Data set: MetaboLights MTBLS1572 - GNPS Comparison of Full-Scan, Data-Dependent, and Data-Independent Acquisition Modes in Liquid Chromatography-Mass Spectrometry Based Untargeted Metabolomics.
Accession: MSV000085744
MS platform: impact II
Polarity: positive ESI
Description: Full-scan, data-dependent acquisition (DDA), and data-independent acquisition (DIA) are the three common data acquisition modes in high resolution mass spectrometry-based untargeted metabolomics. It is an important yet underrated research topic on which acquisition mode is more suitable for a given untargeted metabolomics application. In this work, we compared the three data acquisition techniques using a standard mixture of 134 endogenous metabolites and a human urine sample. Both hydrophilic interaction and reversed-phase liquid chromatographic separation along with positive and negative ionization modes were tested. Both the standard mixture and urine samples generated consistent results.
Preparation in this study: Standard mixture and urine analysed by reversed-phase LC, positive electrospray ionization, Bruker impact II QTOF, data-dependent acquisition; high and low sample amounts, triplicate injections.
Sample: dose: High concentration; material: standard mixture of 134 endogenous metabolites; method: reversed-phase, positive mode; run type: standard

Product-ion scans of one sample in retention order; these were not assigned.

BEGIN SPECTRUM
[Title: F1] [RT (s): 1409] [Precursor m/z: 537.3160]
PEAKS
(469.328, 999)
(470.332, 297)
(471.333, 46)
END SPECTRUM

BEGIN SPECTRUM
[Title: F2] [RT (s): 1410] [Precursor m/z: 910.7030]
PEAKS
(85.101, 21)
(141.164, 70)
(149.023, 249)
(167.034, 132)
(307.190, 24)
(329.172, 25)
(447.347, 216)
(448.350, 63)
(469.328, 999)
(470.333, 72)
END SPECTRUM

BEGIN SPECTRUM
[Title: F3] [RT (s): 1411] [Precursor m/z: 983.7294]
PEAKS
(469.330, 396)
(470.331, 114)
(537.316, 49)
(537.396, 999)
(538.397, 368)
(539.399, 74)
END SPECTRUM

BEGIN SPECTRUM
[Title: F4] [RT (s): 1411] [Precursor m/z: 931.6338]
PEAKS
(469.328, 84)
(485.303, 999)
(486.306, 259)
(487.301, 88)
(929.219, 357)
END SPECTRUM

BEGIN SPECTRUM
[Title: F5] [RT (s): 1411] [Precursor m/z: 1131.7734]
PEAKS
(469.328, 664)
(470.333, 194)
(663.456, 51)
(664.458, 95)
(665.463, 51)
(685.435, 999)
(686.437, 463)
(687.442, 157)
(1131.780, 170)
END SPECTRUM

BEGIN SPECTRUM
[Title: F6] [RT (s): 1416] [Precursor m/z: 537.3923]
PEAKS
(189.016, 28)
(469.329, 457)
(470.336, 132)
(537.395, 999)
END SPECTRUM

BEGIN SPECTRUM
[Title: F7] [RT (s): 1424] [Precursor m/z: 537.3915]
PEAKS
(90.976, 19)
(469.329, 112)
(470.335, 22)
(537.395, 999)
END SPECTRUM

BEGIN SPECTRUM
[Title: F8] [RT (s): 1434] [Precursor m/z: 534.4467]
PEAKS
(55.018, 683)
(89.006, 426)
(115.021, 137)
(143.017, 999)
(161.027, 144)
(329.215, 597)
(330.219, 160)
(469.329, 293)
(515.415, 214)
(516.417, 166)
END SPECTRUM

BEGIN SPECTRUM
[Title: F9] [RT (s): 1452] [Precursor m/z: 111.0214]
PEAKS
(55.934, 61)
(57.935, 999)
(59.930, 386)
(61.928, 72)
(72.937, 43)
(78.999, 75)
(87.004, 190)
(88.004, 294)
(89.002, 123)
(96.010, 65)
(97.010, 779)
(98.007, 283)
(99.007, 45)
(106.015, 414)
(107.013, 136)
END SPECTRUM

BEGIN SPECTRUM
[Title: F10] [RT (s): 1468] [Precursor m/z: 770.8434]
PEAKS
(90.977, 280)
(158.964, 234)
(226.951, 999)
(227.955, 43)
(288.922, 21)
(294.940, 54)
(362.926, 262)
(424.899, 22)
(430.913, 265)
(498.901, 245)
(566.888, 155)
(567.888, 28)
(634.877, 158)
(702.861, 66)
(770.850, 34)
END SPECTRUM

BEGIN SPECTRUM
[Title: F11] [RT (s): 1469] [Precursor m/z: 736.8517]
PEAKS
(90.977, 560)
(158.964, 305)
(226.952, 999)
(227.955, 47)
(262.923, 58)
(288.922, 87)
(294.939, 55)
(362.926, 267)
(430.914, 315)
(498.901, 135)
(566.889, 73)
(602.859, 49)
(634.874, 49)
(702.862, 95)
END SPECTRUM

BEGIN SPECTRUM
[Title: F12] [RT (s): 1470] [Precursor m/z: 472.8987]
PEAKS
(64.978, 999)
(90.977, 452)
(135.002, 38)
(158.964, 119)
(200.953, 587)
(226.952, 205)
(336.926, 125)
END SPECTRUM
